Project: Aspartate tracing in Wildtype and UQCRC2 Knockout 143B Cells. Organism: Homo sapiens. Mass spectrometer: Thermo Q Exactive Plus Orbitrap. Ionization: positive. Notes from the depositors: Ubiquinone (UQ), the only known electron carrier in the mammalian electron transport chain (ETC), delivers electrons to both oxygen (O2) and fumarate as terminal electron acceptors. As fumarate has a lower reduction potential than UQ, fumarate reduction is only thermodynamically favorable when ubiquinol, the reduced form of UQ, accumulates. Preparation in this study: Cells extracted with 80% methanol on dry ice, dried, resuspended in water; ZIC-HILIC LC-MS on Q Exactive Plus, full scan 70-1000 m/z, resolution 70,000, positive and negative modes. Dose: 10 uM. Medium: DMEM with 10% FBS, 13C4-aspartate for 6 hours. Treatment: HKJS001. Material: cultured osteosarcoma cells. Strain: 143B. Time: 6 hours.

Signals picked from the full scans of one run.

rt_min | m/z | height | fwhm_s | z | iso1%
8.52 | 130.036 | 2.8e5 | 17 | - | -
8.55 | 171.149 | 7.7e6 | 14 | - | -
8.55 | 110.027 | 6.1e5 | 16 | - | -
8.55 | 361.182 | 5.2e5 | 16 | 1 | 17
8.55 | 146.165 | 3.4e5 | 26 | - | -
8.57 | 74.097 | 8.3e6 | 23 | - | -
8.57 | 130.159 | 1.9e6 | 36 | - | -
8.57 | 113.107 | 1.4e6 | 27 | - | -
8.59 | 88.076 | 7.9e6 | 11 | - | -
8.59 | 126.022 | 6.3e6 | 13 | 1 | 2
8.59 | 90.055 | 8.8e5 | 6 | - | -
8.59 | 144.982 | 6.1e5 | 20 | - | -
8.59 | 346.046 | 2.9e5 | 13 | - | -
8.62 | 190.071 | 2.0e6 | 13 | 1 | 9
8.62 | 330.072 | 1.1e6 | 13 | 1 | 8
8.62 | 172.060 | 7.2e5 | 10 | - | -
8.64 | 399.144 | 3.3e6 | 13 | 1 | 16
8.64 | 86.097 | 9.8e5 | 6 | - | -
8.67 | 98.984 | 2.8e6 | 7 | - | -
8.67 | 149.023 | 1.3e6 | 26 | - | -
8.67 | 104.071 | 5.1e5 | 17 | - | -
8.67 | 250.093 | 4.0e5 | 11 | - | -
8.67 | 128.018 | 3.0e5 | 16 | - | -
8.69 | 308.090 | 3.7e7 | 16 | 1 | 11
8.69 | 118.086 | 1.4e6 | 23 | - | -
8.69 | 157.080 | 9.5e5 | 36 | - | -
8.69 | 311.100 | 7.4e5 | 17 | - | -
8.69 | 146.980 | 7.0e5 | 6 | - | -
8.69 | 233.059 | 4.8e5 | 16 | - | -
8.71 | 88.076 | 6.4e6 | 11 | - | -
8.71 | 179.048 | 1.3e6 | 14 | - | -
8.71 | 123.040 | 5.8e5 | 53 | - | -
8.71 | 184.111 | 2.7e5 | 18 | - | -
8.74 | 86.097 | 3.4e6 | 7 | - | -
8.74 | 491.156 | 1.4e6 | 11 | 1 | 16
8.74 | 184.153 | 7.6e5 | 17 | - | -
8.74 | 184.094 | 5.2e5 | 13 | - | -
8.76 | 184.080 | 3.4e6 | 21 | - | -
8.76 | 582.209 | 3.6e5 | 14 | - | -
8.76 | 140.011 | 2.7e5 | 23 | - | -
8.78 | 513.139 | 4.5e5 | 24 | - | -
8.78 | 578.226 | 2.7e5 | 16 | - | -
8.81 | 184.073 | 8.4e8 | 17 | 1 | 6
8.81 | 367.138 | 1.0e8 | 14 | 1 | 10
8.81 | 125.000 | 6.7e6 | 17 | - | -
8.81 | 86.097 | 4.1e6 | 13 | 1 | 7
8.81 | 102.055 | 2.4e6 | 7 | - | -
8.81 | 550.204 | 2.2e6 | 13 | 1 | 21
8.81 | 395.160 | 1.9e6 | 27 | - | -
8.81 | 166.062 | 5.2e5 | 14 | - | -
8.83 | 148.060 | 4.0e7 | 7 | - | -
8.83 | 98.984 | 3.8e6 | 13 | - | -
8.83 | 104.107 | 1.9e6 | 11 | 1 | 10
8.86 | 184.064 | 7.0e6 | 17 | - | -
8.86 | 184.097 | 1.1e6 | 11 | - | -
8.86 | 378.123 | 3.8e5 | 17 | - | -
8.88 | 184.084 | 3.8e6 | 14 | - | -
8.88 | 184.086 | 2.3e6 | 13 | - | -
8.88 | 184.060 | 1.7e6 | 14 | - | -
8.88 | 339.107 | 3.8e5 | 16 | - | -
8.88 | 131.034 | 3.7e5 | 13 | - | -
8.88 | 156.042 | 2.9e5 | 17 | - | -
8.90 | 427.105 | 2.0e6 | 20 | 1 | 17
8.90 | 184.089 | 9.7e5 | 16 | - | -
8.90 | 183.991 | 7.9e5 | 18 | - | -
8.90 | 106.050 | 7.4e5 | 20 | - | -
8.90 | 148.054 | 3.4e5 | 7 | - | -
8.93 | 84.045 | 1.5e7 | 11 | 1 | 5
8.93 | 263.054 | 3.0e5 | 29 | - | -
8.95 | 148.060 | 6.1e7 | 11 | 1 | 6
8.95 | 130.050 | 2.4e7 | 13 | 1 | 7
8.95 | 102.055 | 5.1e6 | 13 | 1 | 5
8.95 | 389.121 | 6.4e5 | 14 | - | -
8.95 | 286.591 | 2.8e5 | 10 | - | -
8.95 | 353.095 | 2.6e5 | 10 | - | -
8.97 | 151.070 | 2.0e6 | 13 | - | -
8.97 | 133.060 | 7.3e5 | 16 | - | -
8.97 | 222.029 | 6.1e5 | 16 | - | -
9.00 | 84.045 | 1.4e7 | 9 | 1 | 6
9.00 | 206.055 | 2.1e6 | 14 | - | -
9.00 | 88.040 | 3.8e5 | 10 | - | -
9.00 | 317.082 | 2.9e5 | 10 | - | -
9.00 | 70.066 | 2.7e5 | 19 | - | -
9.00 | 396.164 | 2.6e5 | 26 | - | -
9.02 | 159.076 | 6.4e6 | 13 | 1 | 7
9.02 | 176.103 | 5.3e6 | 13 | 1 | 7
9.02 | 118.086 | 1.0e6 | 9 | - | -
9.05 | 113.071 | 7.0e5 | 13 | - | -
9.05 | 198.085 | 2.6e5 | 9 | - | -
9.07 | 262.050 | 4.5e6 | 37 | - | -
9.07 | 330.072 | 5.5e5 | 16 | - | -
9.09 | 74.097 | 8.3e6 | 13 | - | -
9.09 | 156.077 | 4.3e6 | 14 | 1 | 12
9.09 | 110.071 | 1.8e6 | 13 | - | -
9.09 | 428.036 | 4.1e5 | 16 | - | -
9.09 | 162.076 | 3.8e5 | 14 | - | -
9.12 | 119.086 | 4.8e5 | 103 | - | -
9.14 | 171.149 | 8.0e6 | 30 | - | -
9.14 | 147.076 | 3.5e6 | 23 | 1 | 5
9.14 | 134.045 | 3.2e6 | 12 | 1 | 5
9.14 | 138.058 | 9.7e5 | 12 | - | -
9.14 | 88.040 | 9.0e5 | 12 | - | -
9.14 | 116.034 | 4.0e5 | 13 | - | -
9.17 | 216.014 | 3.3e5 | 17 | - | -
9.17 | 395.109 | 2.7e5 | 17 | - | -
9.21 | 171.149 | 7.8e6 | 9 | - | -
9.24 | 212.043 | 8.5e6 | 14 | 1 | 4
9.24 | 276.119 | 6.2e5 | 20 | - | -
9.24 | 423.078 | 5.0e5 | 12 | 1 | 10
9.24 | 132.077 | 2.6e5 | 16 | - | -
9.26 | 204.086 | 8.2e5 | 19 | 1 | 8
9.26 | 138.055 | 5.3e5 | 17 | 1 | 9
9.29 | 88.076 | 8.4e6 | 14 | - | -
9.29 | 74.097 | 8.2e6 | 10 | - | -
9.29 | 608.088 | 9.8e5 | 19 | 1 | 20
9.29 | 245.113 | 9.4e5 | 19 | 1 | 14
9.31 | 119.086 | 4.9e5 | 15 | - | -
9.36 | 147.076 | 2.7e6 | 12 | - | -
9.38 | 88.076 | 9.1e6 | 10 | - | -
9.38 | 156.077 | 2.8e6 | 9 | - | -
9.41 | 171.149 | 7.6e6 | 12 | - | -
9.43 | 277.139 | 9.8e5 | 15 | 1 | 12
9.46 | 74.097 | 8.6e6 | 13 | - | -
9.46 | 156.077 | 3.1e6 | 6 | - | -
9.46 | 215.154 | 8.9e5 | 6 | - | -
9.46 | 114.091 | 6.8e5 | 127 | - | -
9.46 | 231.097 | 3.9e5 | 17 | - | -
9.46 | 243.185 | 2.7e5 | 10 | - | -
9.48 | 123.055 | 3.4e6 | 42 | - | -
9.48 | 330.072 | 5.2e5 | 19 | - | -
9.50 | 146.165 | 2.7e5 | 10 | - | -
9.53 | 88.076 | 9.1e6 | 17 | - | -
9.53 | 123.040 | 1.1e6 | 32 | 1 | 10
9.53 | 234.077 | 4.4e5 | 13 | 1 | 8
9.53 | 119.086 | 4.3e5 | 9 | - | -
9.53 | 250.051 | 4.1e5 | 9 | - | -
9.55 | 113.107 | 1.5e6 | 45 | - | -
9.55 | 118.086 | 1.1e6 | 19 | - | -
9.55 | 82.014 | 3.0e5 | 35 | 1 | 13
9.58 | 171.149 | 7.9e6 | 6 | - | -
9.60 | 119.086 | 4.6e5 | 9 | - | -
9.63 | 147.076 | 1.9e6 | 25 | - | -
9.65 | 114.091 | 6.9e5 | 9 | - | -
9.70 | 171.149 | 7.8e6 | 9 | - | -
9.79 | 416.860 | 7.5e5 | 15 | 1 | 7
9.79 | 336.894 | 3.8e5 | 22 | - | -
9.82 | 223.074 | 2.8e6 | 19 | 1 | 9
9.87 | 131.118 | 3.2e5 | 35 | - | -
9.89 | 88.076 | 9.1e6 | 17 | - | -
9.89 | 171.149 | 7.8e6 | 10 | - | -
9.92 | 215.154 | 4.7e5 | 10 | - | -
9.94 | 114.091 | 7.5e5 | 17 | - | -
9.94 | 119.086 | 4.7e5 | 16 | - | -
10.01 | 171.149 | 7.8e6 | 13 | - | -
10.04 | 258.110 | 6.3e6 | 6 | - | -
10.04 | 130.050 | 5.0e6 | 16 | - | -
10.04 | 147.076 | 3.8e6 | 10 | - | -
10.04 | 113.107 | 1.6e6 | 39 | - | -
10.04 | 118.086 | 1.6e6 | 17 | - | -
10.04 | 84.045 | 1.5e6 | 10 | - | -
10.04 | 116.071 | 2.7e5 | 6 | - | -
10.06 | 508.003 | 1.6e6 | 20 | 1 | 13
10.08 | 88.076 | 9.3e6 | 16 | - | -
10.13 | 186.016 | 7.8e5 | 15 | - | -
10.16 | 147.076 | 1.5e6 | 36 | - | -
10.16 | 88.040 | 3.2e5 | 16 | - | -
10.18 | 136.062 | 3.0e5 | 61 | - | -
10.21 | 405.009 | 8.5e5 | 15 | 1 | 11
10.21 | 119.086 | 4.9e5 | 16 | - | -
10.23 | 171.149 | 7.9e6 | 13 | - | -
10.23 | 291.130 | 3.4e5 | 13 | - | -
10.25 | 104.107 | 3.3e6 | 28 | 1 | 6
10.28 | 123.055 | 3.9e6 | 90 | - | -
10.30 | 74.097 | 9.0e6 | 54 | - | -
10.38 | 265.111 | 7.8e5 | 45 | 1 | 16
10.38 | 122.071 | 4.1e5 | 44 | - | -
10.40 | 242.642 | 6.5e5 | 20 | 2 | 27
10.42 | 171.149 | 7.8e6 | 19 | - | -
10.42 | 119.086 | 4.9e5 | 13 | - | -
10.45 | 305.098 | 9.2e5 | 15 | 1 | 11
10.45 | 350.155 | 4.1e5 | 15 | 1 | 15
10.47 | 215.154 | 4.8e5 | 6 | - | -
10.47 | 157.079 | 3.6e5 | 19 | - | -
10.52 | 74.097 | 8.7e6 | 6 | - | -
10.52 | 277.103 | 1.2e6 | 13 | 1 | 13
10.55 | 144.982 | 1.5e6 | 77 | - | -
10.57 | 146.980 | 7.0e5 | 68 | - | -
10.59 | 203.150 | 3.9e5 | 20 | 1 | 10
10.64 | 203.006 | 3.7e5 | 140 | - | -
10.72 | 114.091 | 7.5e5 | 58 | - | -
10.76 | 74.097 | 8.9e6 | 7 | - | -
10.81 | 88.076 | 9.5e6 | 6 | - | -
10.81 | 118.086 | 1.2e6 | 51 | - | -
10.84 | 171.149 | 7.9e6 | 13 | - | -
10.84 | 613.158 | 2.0e6 | 15 | 1 | 27
10.84 | 635.142 | 2.7e5 | 13 | 1 | 23
10.91 | 113.107 | 1.6e6 | 66 | - | -
11.01 | 118.086 | 1.0e6 | 28 | - | -
11.01 | 114.091 | 6.6e5 | 7 | - | -
11.08 | 249.071 | 5.0e5 | 15 | 1 | 10
11.10 | 88.076 | 9.8e6 | 28 | - | -
11.10 | 484.975 | 2.8e5 | 17 | 1 | 18
11.23 | 215.154 | 9.6e5 | 6 | 1 | 14
11.25 | 189.160 | 4.0e5 | 20 | - | -
11.25 | 322.992 | 3.2e5 | 20 | - | -
11.37 | 171.149 | 8.1e6 | 76 | - | -
11.37 | 123.055 | 4.0e6 | 89 | - | -
11.54 | 116.071 | 4.6e5 | 23 | 1 | 7
11.57 | 133.097 | 3.7e5 | 20 | - | -
11.59 | 113.107 | 1.5e6 | 12 | - | -
11.64 | 144.982 | 2.0e6 | 106 | - | -
11.64 | 146.980 | 9.1e5 | 105 | - | -
11.64 | 157.079 | 6.2e5 | 6 | - | -
11.64 | 185.111 | 2.6e5 | 7 | - | -
11.71 | 88.076 | 1.0e7 | 7 | - | -
11.71 | 74.097 | 9.3e6 | 9 | - | -
11.81 | 215.154 | 3.5e5 | 7 | 1 | 16
11.83 | 161.128 | 3.5e5 | 23 | - | -
11.93 | 74.097 | 8.8e6 | 6 | - | -
12.17 | 82.014 | 3.5e5 | 162 | - | -
12.25 | 215.154 | 8.1e5 | 6 | - | -
12.25 | 157.079 | 3.3e5 | 12 | - | -
12.30 | 74.097 | 9.5e6 | 18 | - | -
12.32 | 113.107 | 1.7e6 | 48 | - | -
12.32 | 118.086 | 1.1e6 | 55 | - | -
12.37 | 74.097 | 9.2e6 | 9 | - | -
12.37 | 171.149 | 7.8e6 | 13 | - | -
12.39 | 88.076 | 1.0e7 | 10 | 1 | 5
12.42 | 131.085 | 9.3e5 | 218 | - | -
12.47 | 147.113 | 2.4e6 | 7 | - | -
12.47 | 114.091 | 7.2e5 | 15 | - | -
12.49 | 118.086 | 1.1e6 | 10 | - | -
12.49 | 215.153 | 3.2e5 | 7 | - | -
12.49 | 157.079 | 2.7e5 | 9 | - | -
12.54 | 246.181 | 6.9e5 | 23 | 1 | 13
12.61 | 147.113 | 3.5e6 | 15 | 1 | 7
12.61 | 130.086 | 2.5e6 | 22 | 1 | 8
12.61 | 84.081 | 1.3e6 | 22 | 1 | 6
12.61 | 114.091 | 8.1e5 | 15 | - | -
12.61 | 119.086 | 6.0e5 | 146 | - | -
12.68 | 74.097 | 1.0e7 | 19 | - | -
12.71 | 113.107 | 1.9e6 | 16 | - | -
12.78 | 322.076 | 1.7e6 | 16 | 1 | 12
12.78 | 131.085 | 9.3e5 | 26 | - | -
12.78 | 344.058 | 7.9e5 | 15 | 1 | 14
12.78 | 304.066 | 2.7e5 | 15 | 1 | 13
12.81 | 367.134 | 3.4e5 | 13 | 1 | 19
12.88 | 74.097 | 9.9e6 | 12 | - | -
12.93 | 88.076 | 1.1e7 | 36 | - | -
12.93 | 74.097 | 9.8e6 | 6 | 1 | 5
12.93 | 118.086 | 1.1e6 | 38 | - | -
12.95 | 114.091 | 7.8e5 | 12 | - | -
13.00 | 171.149 | 8.2e6 | 36 | - | -
13.10 | 119.086 | 5.7e5 | 15 | - | -
13.12 | 137.076 | 3.1e5 | 26 | - | -
13.14 | 138.068 | 3.2e5 | 38 | - | -
13.17 | 114.091 | 7.3e5 | 6 | - | -
13.19 | 137.071 | 4.4e7 | 38 | 1 | 0
13.19 | 175.119 | 1.2e7 | 26 | 1 | 6
13.19 | 138.074 | 3.5e6 | 38 | 1 | 3
13.19 | 94.065 | 3.2e5 | 39 | - | -
13.24 | 114.091 | 8.3e5 | 7 | - | -
13.24 | 137.065 | 3.3e5 | 32 | - | -
13.27 | 74.097 | 1.0e7 | 13 | - | -
13.27 | 171.149 | 7.9e6 | 12 | - | -
13.34 | 74.097 | 9.9e6 | 10 | - | -
13.34 | 119.086 | 5.8e5 | 13 | - | -
13.39 | 88.076 | 1.0e7 | 9 | - | -
13.39 | 118.086 | 1.1e6 | 35 | - | -
13.41 | 171.149 | 8.0e6 | 10 | - | -
13.41 | 114.091 | 7.5e5 | 17 | - | -
13.43 | 88.076 | 1.1e7 | 28 | - | -
13.51 | 113.107 | 1.9e6 | 32 | - | -
13.53 | 171.149 | 8.1e6 | 16 | - | -
13.56 | 215.154 | 5.4e5 | 7 | - | -
13.56 | 157.079 | 3.4e5 | 15 | - | -
13.58 | 88.076 | 1.1e7 | 16 | - | -
13.65 | 119.086 | 5.6e5 | 16 | - | -
13.73 | 74.097 | 1.0e7 | 23 | 1 | 5
13.75 | 114.092 | 7.9e5 | 13 | - | -
13.80 | 118.086 | 1.0e6 | 10 | - | -
13.92 | 215.153 | 3.9e5 | 10 | - | -
14.02 | 88.076 | 1.1e7 | 22 | - | -
14.02 | 74.097 | 9.9e6 | 18 | - | -
14.02 | 114.091 | 8.3e5 | 19 | - | -
14.04 | 171.149 | 8.0e6 | 15 | - | -
14.14 | 113.107 | 1.9e6 | 28 | - | -
14.19 | 88.076 | 1.1e7 | 10 | - | -
14.21 | 114.091 | 8.4e5 | 41 | - | -
14.26 | 74.097 | 1.0e7 | 12 | - | -
14.26 | 157.079 | 4.7e5 | 6 | - | -
14.29 | 171.149 | 7.9e6 | 15 | - | -
14.36 | 75.100 | 5.1e5 | 26 | - | -
14.41 | 157.079 | 2.7e5 | 9 | - | -
14.43 | 118.086 | 1.0e6 | 45 | - | -
14.48 | 88.076 | 1.1e7 | 16 | - | -
14.58 | 74.097 | 9.5e6 | 6 | - | -
14.72 | 88.076 | 1.1e7 | 16 | - | -
14.75 | 118.086 | 1.0e6 | 7 | - | -
14.82 | 131.085 | 1.1e6 | 119 | - | -
14.89 | 171.149 | 8.2e6 | 28 | - | -
14.89 | 113.107 | 2.1e6 | 29 | - | -
14.89 | 118.086 | 1.2e6 | 9 | - | -
14.92 | 88.076 | 1.1e7 | 7 | - | -
14.92 | 123.055 | 4.9e6 | 160 | - | -
14.92 | 184.073 | 2.0e6 | 6 | - | -
14.92 | 147.076 | 1.5e6 | 4 | - | -
14.92 | 130.050 | 1.3e6 | 6 | - | -
14.92 | 137.071 | 5.1e5 | 6 | - | -
14.92 | 148.060 | 3.3e5 | 4 | - | -
14.92 | 84.045 | 3.2e5 | 6 | - | -
14.99 | 171.149 | 8.1e6 | 15 | - | -
14.99 | 119.086 | 6.8e5 | 143 | - | -
15.04 | 118.086 | 1.1e6 | 17 | - | -
15.09 | 113.107 | 2.0e6 | 15 | - | -
15.11 | 130.159 | 2.6e6 | 373 | - | -
15.16 | 88.076 | 1.1e7 | 23 | - | -
15.16 | 74.097 | 1.1e7 | 10 | - | -
15.18 | 114.091 | 8.5e5 | 64 | - | -
15.38 | 118.086 | 1.1e6 | 26 | - | -
15.52 | 113.108 | 2.1e6 | 12 | - | -
15.55 | 171.149 | 8.0e6 | 20 | - | -
15.57 | 89.079 | 5.4e5 | 154 | - | -
15.67 | 74.097 | 9.9e6 | 6 | - | -
15.72 | 74.097 | 1.1e7 | 7 | - | -
15.79 | 74.097 | 9.3e6 | 6 | - | -
15.79 | 171.149 | 7.9e6 | 16 | - | -
15.84 | 118.086 | 1.0e6 | 15 | - | -
15.94 | 89.079 | 5.2e5 | 13 | - | -
16.03 | 171.149 | 8.0e6 | 9 | - | -
16.13 | 114.092 | 8.5e5 | 20 | - | -
16.18 | 171.149 | 7.9e6 | 12 | - | -
16.30 | 74.097 | 1.0e7 | 9 | - | -
